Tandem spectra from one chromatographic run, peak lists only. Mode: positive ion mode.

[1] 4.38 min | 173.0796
productMz = np.array([98.8684, 114.0922, 115.0476, 115.0894, 118.0525, 130.0875, 150.0141, 150.0815, 160.9949, 161.0832, 162.0663, 166.0081, 170.0724, 171.0617, 173.0771])
h = np.array([14, 100, 4, 11, 19, 10, 28, 10, 24, 18, 15, 4, 17, 8, 58])

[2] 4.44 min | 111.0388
productMz = np.array([79.0179, 87.0015, 87.9191, 88.0207, 88.0777, 89.0019, 91.0240, 97.0248, 97.9494, 98.1207, 98.9931, 100.0782, 100.8674, 106.1403, 109.0356])
h = np.array([94, 87, 96, 94, 36, 100, 57, 81, 49, 7, 62, 26, 25, 22, 93])

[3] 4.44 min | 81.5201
productMz = np.array([79.0173])
h = np.array([100])

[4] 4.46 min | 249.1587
productMz = np.array([115.9961, 118.0004, 136.0738, 137.9255, 141.9211, 145.0169, 158.9952, 165.0050, 174.9104, 179.0843, 191.1170, 208.1276, 209.0263, 211.9859, 226.0276, 230.0899])
h = np.array([23, 53, 100, 3, 18, 30, 19, 24, 28, 31, 36, 33, 26, 27, 35, 24])

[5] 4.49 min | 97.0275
productMz = np.array([79.0138, 79.2490, 87.0052, 89.7700, 97.0248])
h = np.array([72, 12, 54, 68, 100])

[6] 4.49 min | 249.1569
productMz = np.array([119.0671, 136.0734, 137.0727, 159.1225, 186.0138, 189.0605, 195.1225, 203.9035, 205.1176, 207.0813, 209.1492, 220.1856])
h = np.array([44, 100, 37, 26, 13, 36, 29, 40, 29, 25, 30, 28])

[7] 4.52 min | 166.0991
productMz = np.array([82.0667, 84.9584, 96.0767, 111.1125, 116.9742, 124.0856, 124.1425, 125.9879, 142.0202, 142.9716, 143.9936, 145.0692, 148.9769, 149.0837, 149.9881, 162.0021, 166.0971])
h = np.array([44, 42, 33, 30, 32, 44, 4, 55, 40, 30, 60, 40, 27, 20, 33, 10, 100])

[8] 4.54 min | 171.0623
productMz = np.array([84.9555, 87.0408, 96.0883, 97.1025, 97.9881, 100.9525, 102.0964, 114.0952, 125.9834, 128.1034, 130.0867, 149.0594, 150.0246, 154.0894, 155.1054, 163.0260, 171.0632])
h = np.array([16, 26, 27, 23, 27, 22, 19, 37, 27, 20, 28, 6, 26, 25, 19, 12, 100])

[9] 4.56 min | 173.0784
productMz = np.array([91.0499, 113.9746, 114.0940, 114.1338, 115.9978, 118.9825, 124.0184, 126.0482, 134.0141, 149.9418, 150.0166, 154.9643, 173.0806])
h = np.array([55, 52, 54, 10, 32, 66, 42, 49, 40, 31, 24, 30, 100])

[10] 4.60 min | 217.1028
productMz = np.array([88.9483, 105.0297, 107.0628, 120.8610, 130.9789, 135.9654, 144.0025, 152.9457, 158.0791, 176.9290, 176.9634, 193.0030, 193.0527, 212.9871, 217.1028])
h = np.array([7, 16, 2, 2, 2, 17, 24, 14, 16, 12, 11, 11, 15, 9, 100])

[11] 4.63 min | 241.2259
productMz = np.array([97.0453, 124.0202, 127.8577, 129.0543, 143.9954, 159.9758, 160.0034, 162.9899, 184.2008, 187.2299, 190.0452, 194.1593, 195.1218, 195.1468, 198.9563, 200.0543, 220.0196, 221.0618, 221.9703, 241.2249])
h = np.array([6, 71, 6, 56, 53, 44, 26, 47, 71, 6, 28, 67, 46, 30, 51, 54, 63, 47, 56, 100])

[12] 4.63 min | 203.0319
productMz = np.array([83.0237, 84.9570, 98.9881, 100.9142, 131.0609, 136.0002, 140.9861, 143.9927, 144.9933, 159.0592, 160.9745, 162.0078, 163.0076, 169.1696, 179.0058, 180.0127, 180.0341, 181.0043, 189.0024, 189.2129, 190.9920])
h = np.array([52, 58, 55, 5, 36, 52, 50, 37, 66, 41, 71, 100, 42, 5, 42, 35, 54, 51, 47, 59, 43])

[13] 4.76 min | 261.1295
productMz = np.array([113.0618, 123.1170, 140.9916, 147.0518, 172.0923, 192.9655, 197.0105, 197.9996, 198.9659, 200.0190, 203.0475, 220.0463, 221.0365, 232.1479, 235.9469, 250.9343, 251.0414, 251.0792, 255.0294, 261.1289])
h = np.array([31, 32, 35, 24, 16, 15, 26, 24, 33, 28, 32, 15, 12, 26, 22, 14, 5, 28, 25, 100])

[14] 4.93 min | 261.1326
productMz = np.array([97.9902, 113.0575, 147.0396, 147.8266, 162.0073, 164.9689, 169.0929, 178.9908, 182.9545, 184.1019, 195.9624, 203.1125, 209.2128, 214.9280, 221.9980, 238.0371, 242.2550, 243.2338, 250.9372, 252.7166, 261.1327])
h = np.array([14, 23, 23, 2, 24, 13, 24, 26, 2, 24, 23, 16, 5, 12, 24, 25, 5, 17, 18, 12, 100])

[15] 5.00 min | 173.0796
productMz = np.array([86.0149, 97.9887, 114.0903, 114.1133, 131.9332, 132.0040, 132.9303, 138.0006, 145.0030, 150.0168, 154.9900, 173.0777])
h = np.array([2, 19, 100, 33, 20, 21, 21, 18, 18, 43, 21, 57])

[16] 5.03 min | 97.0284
productMz = np.array([96.9954, 97.0738])
h = np.array([61, 100])

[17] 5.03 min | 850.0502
productMz = np.array([83.0228, 155.0594, 158.0795, 185.0429, 280.1142, 319.9436, 463.8057, 471.9507, 543.9350, 559.9981, 563.9666, 566.9450, 600.2697, 640.2631, 676.0031, 729.2964, 739.8525, 788.0339, 793.4401, 807.6099, 807.9988, 850.0523])
h = np.array([52, 55, 54, 40, 50, 55, 55, 43, 46, 65, 41, 64, 43, 69, 85, 51, 52, 48, 65, 63, 86, 100])

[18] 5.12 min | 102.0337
productMz = np.array([78.9932, 79.0173, 84.9598, 88.0226, 88.0646, 88.0982, 91.0240, 95.0317, 97.0278, 100.0314])
h = np.array([11, 57, 14, 100, 4, 3, 13, 17, 30, 17])

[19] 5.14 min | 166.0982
productMz = np.array([84.9610, 102.9688, 105.0308, 117.1276, 120.0048, 122.9940, 124.0849, 125.0665, 125.9873, 139.9860, 140.0354, 144.0001, 144.9575, 148.0038, 166.1001])
h = np.array([43, 17, 12, 11, 3, 14, 38, 33, 28, 13, 27, 20, 21, 19, 100])

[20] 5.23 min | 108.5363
productMz = np.array([86.0064, 97.0284, 97.9885, 98.0101])
h = np.array([100, 88, 57, 50])

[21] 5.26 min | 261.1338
productMz = np.array([136.0854, 159.0111, 162.0187, 162.1073, 175.1323, 198.1044, 203.0318, 204.0246, 216.1000, 222.0027, 222.0383, 232.1041, 239.8676, 243.9836, 244.1233, 261.1342])
h = np.array([29, 31, 28, 32, 37, 28, 36, 34, 22, 28, 22, 46, 10, 17, 21, 100])

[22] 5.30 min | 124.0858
productMz = np.array([82.0218, 91.0257, 92.0069, 100.0326, 102.0103, 102.0244, 124.0862])
h = np.array([14, 17, 9, 26, 12, 13, 100])

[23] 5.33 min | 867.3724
productMz = np.array([165.0768, 185.8874, 224.0685, 232.9430, 272.1125, 353.2053, 453.1678, 453.2770, 453.3994, 454.1713, 455.1697, 456.7882, 457.0060, 460.7443, 466.6824, 548.1107, 570.9561, 587.0588, 596.1888, 696.4495, 705.6459, 749.8026])
h = np.array([6, 5, 4, 8, 4, 4, 100, 5, 4, 26, 16, 4, 4, 5, 4, 4, 4, 5, 5, 7, 6, 5])

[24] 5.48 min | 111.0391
productMz = np.array([79.0166, 87.0040, 88.0218, 97.0287, 97.0872, 99.0117])
h = np.array([100, 60, 85, 99, 16, 79])

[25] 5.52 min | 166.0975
productMz = np.array([84.9614, 85.9703, 97.9608, 97.9884, 105.9596, 107.0451, 124.0840, 124.1140, 125.9859, 126.0017, 131.0003, 142.0182, 143.9980, 153.0033, 166.0961])
h = np.array([16, 14, 11, 13, 9, 17, 21, 17, 22, 14, 7, 19, 12, 11, 100])

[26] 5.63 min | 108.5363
productMz = np.array([78.0012, 87.0022, 90.9497, 97.0284, 98.0121, 100.0281])
h = np.array([82, 79, 72, 80, 100, 86])

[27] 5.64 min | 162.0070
productMz = np.array([111.9780, 125.9862, 139.9786, 143.9984, 148.9896])
h = np.array([43, 24, 100, 31, 47])

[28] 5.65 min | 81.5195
productMz = np.array([76.5157, 79.0178, 79.0883])
h = np.array([81, 100, 19])

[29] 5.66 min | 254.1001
productMz = np.array([87.0429, 95.0914, 124.0853, 133.0932, 134.9645, 158.0265, 172.0957, 192.9244, 193.0873, 194.0816, 195.0007, 195.1094, 199.1738, 212.1018, 214.0607, 230.0990, 231.1497, 232.0241, 239.1556, 249.9561])
h = np.array([46, 63, 53, 73, 34, 42, 100, 53, 39, 69, 46, 54, 6, 54, 47, 6, 75, 52, 37, 18])

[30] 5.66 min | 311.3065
productMz = np.array([97.9884, 153.1068, 157.0832, 159.1833, 211.1011, 213.0090, 213.1977, 234.9649, 247.0851, 250.9378, 251.0543, 251.1299, 266.0883, 271.2698, 271.9120, 275.2333, 277.2457, 288.9500, 292.2612, 294.2837, 295.2838, 311.3029])
h = np.array([66, 38, 54, 28, 37, 57, 49, 77, 48, 48, 52, 37, 29, 46, 52, 58, 32, 26, 37, 59, 60, 100])

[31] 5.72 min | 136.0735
productMz = np.array([74.9704, 90.0305, 95.0584, 134.0605, 136.0734])
h = np.array([14, 2, 16, 16, 100])

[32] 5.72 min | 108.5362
productMz = np.array([87.0077, 93.0550])
h = np.array([100, 44])

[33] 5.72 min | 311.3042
productMz = np.array([123.1171, 125.1306, 184.7773, 207.0504, 211.8701, 237.9333, 251.8266, 252.0349, 253.9100, 256.8904, 266.0946, 271.0110, 279.0162, 289.0681, 290.0763, 293.2169, 294.1300, 294.2801, 294.3176, 295.2802, 302.9618, 309.2858])
h = np.array([57, 67, 32, 52, 51, 55, 43, 100, 79, 59, 61, 19, 92, 19, 56, 43, 53, 43, 47, 48, 64, 59])

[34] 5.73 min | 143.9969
productMz = np.array([75.0238, 84.9581, 103.9594, 121.9645, 122.0143, 122.1176, 125.9905, 126.9744])
h = np.array([49, 78, 47, 42, 57, 20, 100, 37])

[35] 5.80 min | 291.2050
productMz = np.array([124.9966, 137.8361, 161.0619, 173.0921, 174.9254, 179.0728, 182.9917, 191.0969, 211.1030, 219.1767, 219.9287, 220.1756, 222.0271, 244.9541, 252.0811])
h = np.array([9, 1, 12, 12, 1, 9, 11, 11, 9, 100, 5, 24, 5, 11, 11])

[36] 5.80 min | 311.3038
productMz = np.array([111.0494, 160.0743, 176.9401, 199.0438, 199.1841, 211.2619, 212.9906, 236.0988, 237.2550, 246.2128, 248.8622, 251.1161, 268.2187, 270.1955, 271.2652, 272.0124, 274.0887, 274.9055, 283.0211, 293.2123, 295.2175, 311.3018])
h = np.array([10, 29, 50, 33, 52, 27, 29, 37, 57, 11, 52, 46, 61, 28, 60, 31, 26, 33, 42, 24, 47, 100])

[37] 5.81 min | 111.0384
productMz = np.array([79.0158, 88.0233, 97.0280, 99.0121, 109.0268])
h = np.array([100, 51, 98, 41, 12])

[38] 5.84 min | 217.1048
productMz = np.array([106.0352, 133.9268, 144.0773, 151.9751, 159.0049, 169.9524, 169.9913, 176.1244, 177.0120, 177.9762, 180.0857, 196.0710, 201.0409, 201.1057, 215.0213, 217.1047])
h = np.array([15, 9, 12, 9, 3, 12, 13, 10, 17, 12, 11, 11, 1, 17, 20, 100])

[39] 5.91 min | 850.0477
productMz = np.array([136.0734, 159.0783, 224.0716, 238.9563, 277.0908, 314.2188, 328.9678, 403.9255, 432.7897, 451.0616, 451.9699, 497.0900, 557.8307, 607.9949, 657.1142, 675.9670, 679.1342, 744.9330, 756.0823, 808.0094, 829.1992, 850.0496])
h = np.array([16, 16, 18, 21, 17, 16, 17, 16, 23, 22, 20, 19, 22, 16, 18, 16, 23, 23, 18, 100, 18, 24])

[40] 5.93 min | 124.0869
productMz = np.array([78.9963, 114.0195, 124.0862])
h = np.array([11, 5, 100])

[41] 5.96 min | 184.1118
productMz = np.array([84.9595, 97.9649, 97.9865, 101.9491, 105.0326, 106.0294, 107.0719, 113.9666, 124.0411, 125.9797, 127.9757, 139.9904, 143.9989, 160.9845, 161.9749, 162.9988, 164.0794, 164.9975, 165.0511, 169.0857, 169.8647, 184.1130])
h = np.array([32, 30, 26, 37, 100, 21, 29, 34, 26, 29, 27, 48, 34, 34, 26, 28, 28, 25, 44, 32, 17, 62])

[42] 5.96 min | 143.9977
productMz = np.array([84.9575, 98.9612, 103.0501, 103.9595, 114.0918, 114.9535, 121.9658, 125.0240, 125.9862, 131.9557, 143.9965])
h = np.array([73, 60, 100, 65, 64, 7, 71, 49, 68, 73, 57])

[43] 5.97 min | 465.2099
productMz = np.array([240.0882, 248.9859, 257.1170, 260.0038, 275.1609, 278.9036, 312.0475, 334.0532, 355.1206, 383.1610, 384.1657, 394.1669, 401.1566, 405.1765, 405.2726, 419.1719, 421.1793, 435.1432, 437.1887, 442.2054, 443.1708, 460.1989])
h = np.array([61, 53, 48, 63, 67, 76, 48, 61, 47, 88, 83, 53, 51, 49, 47, 65, 59, 52, 76, 77, 63, 100])

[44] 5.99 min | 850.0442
productMz = np.array([108.9457, 154.0624, 239.0813, 527.3354, 529.0992, 543.9506, 571.1487, 579.8865, 583.0315, 619.9236, 621.1072, 648.0962, 655.9956, 675.9882, 693.3337, 693.9987, 729.5395, 786.5179, 807.2581, 807.9943, 810.2802, 850.0521])
h = np.array([34, 35, 25, 43, 24, 27, 25, 27, 27, 29, 30, 27, 25, 28, 31, 27, 31, 28, 25, 100, 25, 49])

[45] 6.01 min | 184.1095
productMz = np.array([83.0818, 97.9682, 105.0299, 107.0054, 116.9740, 124.0380, 125.9898, 127.9726, 141.9653, 159.9792, 160.9734, 161.9713, 162.0092, 170.0113, 184.1091])
h = np.array([46, 28, 44, 4, 38, 45, 32, 36, 37, 39, 26, 31, 40, 6, 100])

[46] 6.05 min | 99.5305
productMz = np.array([87.0039, 88.0217, 97.0283, 98.0060])
h = np.array([61, 48, 100, 55])

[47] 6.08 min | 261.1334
productMz = np.array([99.9349, 121.1028, 157.0661, 167.0728, 179.9905, 184.1001, 185.1022, 193.0021, 198.1234, 208.8774, 209.0067, 215.1651, 220.0099, 220.9576, 221.1497, 237.9401, 239.2545, 261.1310])
h = np.array([3, 31, 27, 43, 28, 33, 30, 21, 28, 3, 21, 3, 26, 20, 26, 20, 3, 100])

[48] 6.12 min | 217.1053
productMz = np.array([85.0752, 90.9708, 127.1092, 149.8575, 154.9430, 156.0934, 158.0844, 163.1464, 172.1035, 173.8292, 176.9732, 189.0262, 212.0155, 213.9304, 217.1069])
h = np.array([43, 54, 56, 5, 40, 48, 35, 58, 66, 57, 72, 38, 47, 53, 100])

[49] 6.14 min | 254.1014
productMz = np.array([81.0686, 99.0779, 113.9369, 133.0864, 134.9623, 154.9427, 170.9861, 172.0988, 173.1036, 194.0792, 195.0818, 195.1012, 212.8671, 212.9251, 213.0063, 219.2053, 229.9997, 236.1521, 237.2227, 238.2465, 243.1571, 254.1020])
h = np.array([69, 57, 43, 53, 52, 48, 44, 48, 87, 53, 48, 54, 38, 57, 52, 40, 42, 43, 37, 58, 55, 100])

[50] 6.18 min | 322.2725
productMz = np.array([108.9269, 129.0458, 137.1300, 152.1385, 220.1886, 221.0805, 235.9312, 239.0103, 263.9286, 277.0926, 278.1261, 283.2456, 298.9635, 309.2220, 322.2720])
h = np.array([4, 35, 32, 25, 28, 20, 42, 33, 34, 58, 30, 23, 19, 30, 100])

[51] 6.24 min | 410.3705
productMz = np.array([82.0237, 109.0996, 142.1652, 196.1745, 200.8665, 208.1764, 230.1110, 290.0527, 327.1125, 337.1744, 347.0590, 357.1577, 362.2482, 367.0736, 368.3623, 370.1732, 371.1684, 375.9409, 376.3143, 386.9568, 388.9343, 410.3723])
h = np.array([64, 93, 74, 59, 77, 97, 69, 64, 68, 59, 81, 74, 57, 61, 68, 59, 88, 100, 68, 58, 80, 86])

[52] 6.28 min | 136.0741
productMz = np.array([83.6672, 94.0650, 103.5183, 114.9539, 136.0730])
h = np.array([3, 26, 31, 11, 100])

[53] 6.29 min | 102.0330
productMz = np.array([79.0164, 87.9732, 88.0232, 92.1294, 96.1163, 97.0338])
h = np.array([35, 9, 100, 14, 15, 27])

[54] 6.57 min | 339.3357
productMz = np.array([111.1083, 113.0912, 125.0391, 125.1325, 145.0716, 174.1036, 178.9800, 192.8879, 196.0291, 221.8853, 224.0733, 240.1058, 249.1230, 278.2886, 279.2280, 282.1893, 303.2276, 312.2852, 315.9251, 316.1584, 317.1915, 339.3347])
h = np.array([17, 24, 27, 29, 29, 28, 24, 22, 25, 16, 16, 26, 20, 17, 20, 20, 25, 19, 29, 34, 19, 100])

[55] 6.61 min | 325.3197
productMz = np.array([124.1226, 156.0056, 157.1077, 176.0688, 189.0470, 191.0286, 191.1825, 212.0925, 212.1388, 239.1579, 242.0939, 243.1686, 247.0844, 257.8786, 267.1685, 267.2596, 283.2558, 285.2737, 290.9261, 323.2539, 323.3147, 325.3179])
h = np.array([41, 49, 27, 44, 52, 41, 48, 32, 18, 21, 43, 42, 27, 53, 38, 26, 39, 24, 32, 41, 52, 100])

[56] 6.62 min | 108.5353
productMz = np.array([90.5063, 97.0340, 97.0612, 97.1025, 98.5104, 98.6032, 98.7493, 99.7158])
h = np.array([53, 30, 13, 16, 100, 13, 14, 9])

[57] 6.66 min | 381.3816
productMz = np.array([169.0518, 231.0860, 236.1211, 252.9193, 265.0706, 288.0041, 294.8498, 296.0972, 320.2517, 321.1988, 322.2437, 324.2597, 325.2163, 337.3164, 338.3323, 339.2216, 343.2230, 345.2498, 350.2549, 354.3524, 364.3244, 381.3823])
h = np.array([57, 46, 43, 38, 46, 48, 49, 40, 54, 36, 39, 56, 39, 39, 87, 52, 46, 44, 45, 39, 39, 100])

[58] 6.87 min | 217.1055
productMz = np.array([80.9468, 125.0327, 134.0098, 152.0971, 194.9842, 214.0838, 217.1066])
h = np.array([21, 2, 20, 2, 22, 25, 100])

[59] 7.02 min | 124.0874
productMz = np.array([105.9559, 124.0871])
h = np.array([3, 100])

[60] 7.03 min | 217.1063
productMz = np.array([133.9298, 157.0762, 166.9959, 172.0358, 202.0156, 215.0866, 217.1082])
h = np.array([40, 44, 4, 36, 4, 35, 100])

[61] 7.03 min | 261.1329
productMz = np.array([82.0276, 95.0879, 108.9774, 113.0645, 132.9904, 136.9703, 154.8985, 162.0107, 201.0250, 202.8303, 203.0654, 210.1380, 211.0440, 244.0420, 246.1617, 253.1607, 258.9284, 261.1315])
h = np.array([24, 28, 2, 13, 19, 2, 2, 10, 22, 2, 20, 12, 8, 2, 22, 2, 8, 100])

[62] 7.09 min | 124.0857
productMz = np.array([123.0910, 123.9668, 124.0347, 124.0861, 124.1573])
h = np.array([9, 4, 10, 100, 2])

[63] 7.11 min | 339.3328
productMz = np.array([80.9447, 97.0021, 109.1007, 123.1138, 132.9888, 200.8591, 221.1176, 240.1383, 274.0974, 288.2381, 293.2349, 294.2759, 294.3015, 295.1890, 304.2514, 323.2949, 325.6944, 337.1021, 337.1970, 337.2298, 337.2700, 339.3346])
h = np.array([44, 25, 61, 54, 92, 65, 100, 42, 44, 39, 67, 64, 79, 29, 54, 72, 62, 33, 56, 43, 29, 86])

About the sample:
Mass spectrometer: maXis
Study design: Skin swabs from Hadza people and from chimpanzees, plus environmental items such as repellents, were profiled by untargeted LC-MS/MS. The design compares skin of different body sites and species against control blanks.
Method: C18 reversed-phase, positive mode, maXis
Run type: blank
Study: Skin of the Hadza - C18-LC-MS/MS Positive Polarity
